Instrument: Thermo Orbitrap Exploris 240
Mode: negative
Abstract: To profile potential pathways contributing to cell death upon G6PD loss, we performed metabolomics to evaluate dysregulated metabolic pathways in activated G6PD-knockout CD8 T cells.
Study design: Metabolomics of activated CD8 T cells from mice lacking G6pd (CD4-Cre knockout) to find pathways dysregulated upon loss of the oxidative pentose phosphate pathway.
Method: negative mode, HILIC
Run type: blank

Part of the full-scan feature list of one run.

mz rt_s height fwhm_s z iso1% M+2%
576.781 981 9.3e3 56 - - -
117.056 981 9.3e3 22 - - -
294.179 981 8.2e3 37 - - -
72.993 981 7.5e3 28 - - -
213.150 981 6.5e3 33 - - -
116.035 981 4.8e3 33 - - -
225.150 981 4.6e3 14 - - -
396.854 983 6.2e4 165 1 6 -
318.877 983 1.3e4 84 - - -
280.921 983 1.2e4 61 - - -
191.025 983 4.4e3 11 - - -
276.941 983 4.4e3 19 - - -
99.008 983 4.3e3 17 - - -
417.828 983 4.2e3 13 - - -
302.903 983 3.9e3 16 - - -
280.986 983 3.8e3 16 - - -
209.061 983 3.5e3 14 - - -
478.828 984 4.2e4 31 - - -
500.810 984 1.9e4 25 - - -
342.895 984 1.5e4 23 - - -
113.022 984 7.9e3 39 - - -
440.818 984 6.5e3 25 - - -
458.828 984 6.3e3 28 - - -
223.072 984 3.4e3 8 - - -
181.009 986 4.8e4 24 - - -
278.932 986 3.1e4 28 - - -
224.916 986 3.0e4 22 - - -
188.939 986 3.0e4 17 - - -
176.983 986 2.9e4 30 - - -
240.947 986 2.8e4 24 - - -
338.869 986 1.5e4 23 - - -
158.944 986 1.3e4 25 - - -
134.973 986 9.0e3 28 - - -
228.932 986 8.1e3 14 - - -
144.975 986 8.0e3 28 - - -
236.921 986 7.1e3 19 - - -
264.908 986 7.0e3 20 - - -
300.885 986 6.2e3 17 - - -
201.020 986 6.0e3 20 - - -
302.892 986 5.6e3 30 - - -
416.847 986 5.6e3 17 - - -
248.987 986 4.9e3 16 - - -
442.872 986 4.2e3 14 - - -
204.970 987 2.4e4 17 - - -
474.831 987 1.5e4 168 - - -
440.872 987 9.5e3 25 - - -
370.868 987 6.7e3 25 - - -
270.942 987 5.9e3 11 - - -
191.025 987 4.5e3 19 - - -
282.958 989 5.7e4 16 - - -
256.950 989 3.7e4 39 - - -
164.957 989 2.0e4 10 - - -
320.913 989 2.0e4 30 - - -
88.040 989 1.9e4 27 - - -
246.981 989 1.9e4 6 - - -
223.020 989 1.7e4 10 - - -
380.880 989 1.2e4 22 - - -
141.021 989 1.1e4 16 - - -
418.890 989 9.5e3 34 - - -
364.960 989 9.2e3 17 - - -
462.854 989 7.7e3 17 - - -
402.916 989 7.1e3 14 - - -
304.940 989 7.0e3 17 - - -
360.934 989 6.2e3 16 - - -
500.840 989 4.9e3 11 - - -
348.898 989 4.5e3 17 - - -
209.084 989 4.4e3 20 - - -
402.851 989 4.3e3 24 - - -
140.986 991 2.3e4 13 - - -
84.991 991 8.4e3 22 - - -
174.954 991 8.0e3 20 - - -
300.903 991 5.3e3 28 - - -
302.969 991 4.8e3 17 - - -
268.932 991 4.8e3 20 - - -
254.920 992 1.8e4 50 - - -
376.854 992 1.4e4 30 - - -
480.828 992 1.3e4 27 - - -
338.898 992 5.7e3 13 - - -
277.895 992 5.5e3 37 - - -
280.957 992 4.8e3 17 - - -
254.961 994 8.5e3 9 - - -
114.936 994 7.5e3 51 - - -
360.923 995 6.6e3 22 - - -
360.869 995 5.6e3 8 - - -
416.828 997 2.5e4 89 - - -
174.953 997 1.3e4 26 - - -
438.901 997 6.3e3 24 - - -
177.092 997 4.6e3 22 - - -
378.909 997 4.4e3 14 - - -
458.845 998 1.5e4 19 - - -
520.802 998 7.5e3 39 - - -
199.097 998 5.4e3 54 - - -
138.971 998 5.0e3 45 - - -
189.077 998 4.7e3 17 - - -
478.846 1000 3.1e4 41 - - -
194.901 1000 2.0e4 17 - - -
476.857 1000 6.3e3 22 - - -
558.812 1000 4.0e3 8 - - -
281.249 1002 1.9e4 44 - - -
121.016 1002 1.6e4 35 - - -
284.268 1002 1.5e4 101 - - -
279.233 1002 1.3e4 25 - - -
353.849 1002 1.1e4 42 - - -
477.849 1002 8.0e3 102 - - -
332.906 1002 7.5e3 34 - - -
194.942 1002 7.5e3 11 - - -
314.895 1002 6.8e3 23 - - -
256.862 1002 5.6e3 30 - - -
234.158 1002 5.2e3 158 - - -
395.846 1003 1.7e4 26 - - -
272.879 1003 1.3e4 36 - - -
148.965 1003 1.2e4 58 - - -
434.839 1003 8.9e3 37 - - -
236.917 1003 8.6e3 33 - - -
435.813 1003 5.8e3 20 - - -
618.779 1003 5.4e3 19 - - -
90.971 1003 4.8e3 16 - - -
275.872 1005 3.3e4 38 - - -
250.856 1005 2.6e4 26 - - -
237.902 1005 8.3e3 28 - - -
492.823 1005 7.6e3 20 - - -
348.833 1005 7.0e3 23 - - -
534.779 1005 6.9e3 20 - - -
194.082 1005 6.1e3 261 - - -
259.950 1005 5.9e3 28 - - -
536.824 1005 4.8e3 17 - - -
278.950 1006 1.0e5 31 - - -
418.854 1006 4.9e4 25 - - -
194.938 1006 4.5e4 30 - - -
414.846 1006 3.7e4 25 - - -
390.900 1006 2.6e4 26 - - -
512.823 1006 2.0e4 25 - - -
516.831 1006 2.0e4 25 - - -
254.905 1006 1.9e4 33 - - -
436.893 1006 1.2e4 25 - - -
328.834 1006 9.3e3 23 - - -
312.823 1006 7.4e3 103 - - -
376.835 1006 6.7e3 14 - - -
309.175 1006 6.6e3 59 - - -
238.981 1006 5.4e3 38 - - -
204.085 1006 5.4e3 190 - - -
304.946 1006 5.1e3 22 - - -
236.945 1006 4.9e3 15 - - -
488.877 1006 4.4e3 11 - - -
198.899 1006 4.2e3 17 - - -
352.890 1008 8.2e4 26 - - -
378.886 1008 6.1e4 26 - - -
338.916 1008 5.2e4 31 - - -
332.891 1008 5.2e4 28 1 10 -
352.849 1008 5.1e4 36 - - -
272.924 1008 5.0e4 28 - - -
256.910 1008 4.9e4 31 - - -
270.935 1008 4.7e4 39 - - -
432.857 1008 3.1e4 25 - - -
214.880 1008 3.1e4 39 - - -
454.813 1008 2.7e4 23 - - -
434.813 1008 2.7e4 30 - - -
115.076 1008 2.4e4 28 - - -
176.951 1008 1.9e4 38 - - -
96.976 1008 1.9e4 11 - - -
437.856 1008 1.7e4 25 - - -
174.953 1008 1.7e4 23 - - -
427.889 1008 1.7e4 30 - - -
376.926 1008 1.6e4 26 - - -
460.872 1008 1.4e4 25 - - -
276.870 1008 1.3e4 34 - - -
504.867 1008 1.2e4 30 - - -
400.934 1008 1.2e4 25 - - -
472.823 1008 1.2e4 23 - - -
393.857 1008 1.2e4 30 - - -
158.925 1008 1.1e4 30 - - -
542.827 1008 1.0e4 22 - - -
480.871 1008 8.4e3 22 - - -
156.937 1008 8.4e3 33 - - -
517.822 1008 8.3e3 26 - - -
430.827 1008 7.5e3 33 - - -
512.852 1008 7.0e3 22 - - -
252.932 1008 6.0e3 16 - - -
178.884 1008 6.0e3 20 - - -
312.856 1008 6.0e3 26 - - -
400.843 1008 5.7e3 17 - - -
718.315 1008 5.5e3 14 - - -
440.850 1008 4.8e3 11 - - -
71.014 1008 4.6e3 93 - - -
246.950 1009 5.9e4 36 - - -
357.890 1009 5.1e4 26 - - -
252.916 1009 2.6e4 33 - - -
320.968 1009 2.1e4 30 - - -
335.879 1009 1.6e4 26 - - -
354.838 1009 1.5e4 30 - - -
380.934 1009 1.4e4 31 - - -
356.926 1009 1.3e4 28 - - -
94.979 1009 1.3e4 12 - - -
376.897 1009 1.2e4 26 - - -
336.877 1009 9.9e3 26 - - -
277.931 1009 9.1e3 33 - - -
391.868 1009 9.1e3 36 - - -
312.887 1009 8.7e3 25 - - -
456.865 1009 8.4e3 23 - - -
280.918 1009 7.3e3 26 - - -
